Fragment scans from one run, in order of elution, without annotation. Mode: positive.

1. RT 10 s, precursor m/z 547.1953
strong (>30%): 337.106
medium (5-30%): 338.109 233.080
weak (<5%): 234.083 339.115

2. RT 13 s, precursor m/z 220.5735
strong (>30%): 162.994 190.989 218.985 164.993 105.036
medium (5-30%): 215.023 163.994 144.983 197.014 153.011 172.981 181.005 192.987 135.001

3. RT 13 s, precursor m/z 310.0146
strong (>30%): 218.985 234.962 190.989 84.960 258.966 220.980
medium (5-30%): 192.986 219.986 276.973 200.975 248.980 216.949 162.994 240.954

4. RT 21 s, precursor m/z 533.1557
strong (>30%): 362.098 353.095 272.068 200.045 281.072 263.061 191.040
medium (5-30%): 337.102 365.105 279.037 321.050 277.006 344.085 182.036

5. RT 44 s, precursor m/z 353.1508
strong (>30%): 237.066 219.055 209.072 191.061 189.045 207.057
medium (5-30%): 133.018 151.027 171.033 112.994 115.008 105.034 173.050 238.067

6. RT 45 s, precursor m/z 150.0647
strong (>30%): 105.036
medium (5-30%): 95.050 77.040 106.039
weak (<5%): 150.064 105.010 78.042

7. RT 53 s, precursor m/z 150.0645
strong (>30%): 105.036 95.051
medium (5-30%): 77.040 106.039
weak (<5%): 96.054 150.066

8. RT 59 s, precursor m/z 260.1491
strong (>30%): 171.088 180.093 217.077
medium (5-30%): 144.064 199.066 118.048 127.052 162.083 125.099 235.087 151.072 135.058 107.088 173.052

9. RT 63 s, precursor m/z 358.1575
strong (>30%): 217.077 105.035 163.078 245.072 235.087 199.066 263.084
medium (5-30%): 151.078 233.070 199.118 160.083 114.092 246.076 218.079

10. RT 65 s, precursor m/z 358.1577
strong (>30%): 105.035 163.076 217.076 245.073
medium (5-30%): 235.086 199.066 114.093 218.079 233.069 164.080 197.051 216.053 263.087 125.097

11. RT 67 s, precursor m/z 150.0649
strong (>30%): 105.037 95.051
medium (5-30%): 77.040 106.037
weak (<5%): 137.026 116.020

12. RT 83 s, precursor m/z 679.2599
strong (>30%): 365.140 337.109
medium (5-30%): 366.145 338.113
weak (<5%): 367.146 339.113 243.105 365.059 391.094 485.078

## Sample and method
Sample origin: Homo sapiens
MS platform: maXis
Preparation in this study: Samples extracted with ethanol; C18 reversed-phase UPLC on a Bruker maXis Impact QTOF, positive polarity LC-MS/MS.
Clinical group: healthy late preterm infant
Material: oral cavity swab
Method: C18 RP-UPLC maXis Impact positive mode
